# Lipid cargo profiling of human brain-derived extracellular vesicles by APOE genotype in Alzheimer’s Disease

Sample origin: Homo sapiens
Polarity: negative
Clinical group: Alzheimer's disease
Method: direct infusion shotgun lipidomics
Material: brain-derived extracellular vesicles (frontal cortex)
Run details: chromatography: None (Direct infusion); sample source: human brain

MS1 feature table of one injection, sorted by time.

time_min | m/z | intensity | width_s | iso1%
0.37 | 752.558 | 7.8e4 | 6 | -
0.38 | 845.539 | 7.4e4 | 5 | -
0.38 | 564.331 | 7.4e4 | 82 | -
0.39 | 631.509 | 7.8e4 | 13 | -
0.39 | 823.567 | 6.9e4 | 6 | -
0.42 | 710.448 | 7.2e4 | 6 | -
0.43 | 912.570 | 6.9e4 | 3 | -
0.43 | 790.504 | 6.0e4 | 3 | -
0.43 | 638.368 | 5.9e4 | 3 | -
0.44 | 655.564 | 7.7e4 | 7 | -
0.44 | 900.528 | 7.6e4 | 24 | -
0.44 | 650.369 | 5.6e4 | 3 | -
0.44 | 914.505 | 7.4e4 | 13 | -
0.44 | 862.526 | 7.1e4 | 10 | -
0.47 | 634.337 | 7.0e4 | 18 | -
0.47 | 767.940 | 6.4e4 | 5 | -
0.48 | 594.964 | 6.4e4 | 6 | -
0.48 | 688.951 | 5.7e4 | 5 | -
0.49 | 870.515 | 8.2e4 | 9 | -
0.49 | 876.671 | 7.3e4 | 5 | -
0.49 | 701.495 | 7.2e4 | 5 | -
0.49 | 853.848 | 7.1e4 | 10 | -
0.49 | 814.525 | 7.1e4 | 9 | -
0.49 | 612.915 | 5.6e4 | 6 | -
0.50 | 752.012 | 8.1e4 | 10 | -
0.50 | 709.442 | 6.4e4 | 3 | -
0.50 | 648.353 | 5.4e4 | 5 | -
0.51 | 710.472 | 8.5e4 | 15 | -
0.51 | 686.605 | 8.0e4 | 3 | -
0.51 | 770.954 | 7.4e4 | 17 | -
0.51 | 848.655 | 6.8e4 | 5 | -
0.51 | 750.938 | 6.6e4 | 4 | -
0.51 | 821.858 | 6.2e4 | 6 | -
0.51 | 653.493 | 5.7e4 | 3 | -
0.52 | 631.509 | 7.8e4 | 17 | -
0.53 | 607.363 | 5.5e4 | 3 | -
0.54 | 700.502 | 7.8e4 | 22 | -
0.54 | 584.300 | 6.4e4 | 11 | -
0.54 | 695.416 | 6.0e4 | 3 | -
0.56 | 574.958 | 7.7e4 | 13 | -
0.57 | 744.484 | 6.4e4 | 5 | -
0.57 | 835.627 | 6.1e4 | 8 | -
0.58 | 752.558 | 8.0e4 | 9 | -
0.59 | 875.659 | 7.4e4 | 8 | -
0.60 | 940.831 | 8.0e4 | 13 | -
0.60 | 594.964 | 7.4e4 | 4 | -
0.60 | 812.583 | 6.7e4 | 4 | -
0.60 | 769.573 | 6.6e4 | 3 | -
0.60 | 799.534 | 6.6e4 | 8 | -
0.60 | 660.555 | 5.6e4 | 3 | -
0.62 | 881.502 | 6.9e4 | 4 | -
0.62 | 566.955 | 6.8e4 | 5 | -
0.64 | 793.440 | 8.2e4 | 10 | -
0.64 | 767.940 | 7.4e4 | 8 | -
0.64 | 914.506 | 6.3e4 | 5 | -
0.64 | 860.541 | 6.0e4 | 5 | -
0.64 | 897.570 | 8.2e4 | 5 | -
0.64 | 754.539 | 7.6e4 | 19 | -
0.64 | 818.549 | 7.1e4 | 3 | -
0.64 | 654.364 | 7.0e4 | 21 | -
0.64 | 593.452 | 5.7e4 | 5 | -
0.65 | 678.364 | 6.4e4 | 7 | -
0.65 | 572.501 | 6.2e4 | 5 | -
0.65 | 936.844 | 6.1e4 | 4 | -
0.66 | 830.520 | 6.3e4 | 5 | -
0.66 | 976.931 | 5.3e4 | 5 | -
0.67 | 886.510 | 8.2e4 | 9 | -
0.67 | 814.526 | 8.1e4 | 2 | -
0.67 | 912.570 | 7.1e4 | 16 | -
0.67 | 594.342 | 7.0e4 | 19 | -
0.68 | 696.374 | 7.4e4 | 14 | -
0.68 | 776.525 | 7.3e4 | 5 | -
0.68 | 869.612 | 6.5e4 | 6 | -
0.68 | 793.505 | 6.0e4 | 4 | -
0.68 | 651.389 | 5.9e4 | 5 | -
0.68 | 581.435 | 5.9e4 | 3 | -
0.68 | 845.537 | 5.8e4 | 6 | -
0.69 | 736.406 | 7.7e4 | 18 | -
0.69 | 590.953 | 7.5e4 | 18 | -
0.69 | 699.982 | 7.5e4 | 5 | -
0.70 | 918.545 | 6.9e4 | 9 | -
0.70 | 684.946 | 6.2e4 | 2 | -
0.70 | 831.539 | 6.0e4 | 8 | -
0.71 | 836.946 | 7.9e4 | 9 | -
0.71 | 870.553 | 7.4e4 | 13 | -
0.71 | 607.363 | 7.9e4 | 8 | -
0.73 | 650.369 | 7.8e4 | 18 | -
0.73 | 865.657 | 7.5e4 | 12 | -
0.73 | 638.369 | 6.6e4 | 6 | -
0.73 | 790.504 | 6.5e4 | 12 | -
0.73 | 835.627 | 6.4e4 | 3 | -
0.74 | 853.848 | 6.9e4 | 5 | -
0.74 | 566.955 | 5.4e4 | 5 | -
0.75 | 693.446 | 7.4e4 | 10 | -
0.75 | 634.949 | 6.7e4 | 5 | -
0.75 | 976.932 | 6.4e4 | 5 | -
0.75 | 914.505 | 6.2e4 | 5 | -
0.76 | 950.534 | 7.9e4 | 20 | -
0.76 | 581.435 | 7.7e4 | 28 | -
0.76 | 770.955 | 7.1e4 | 6 | -
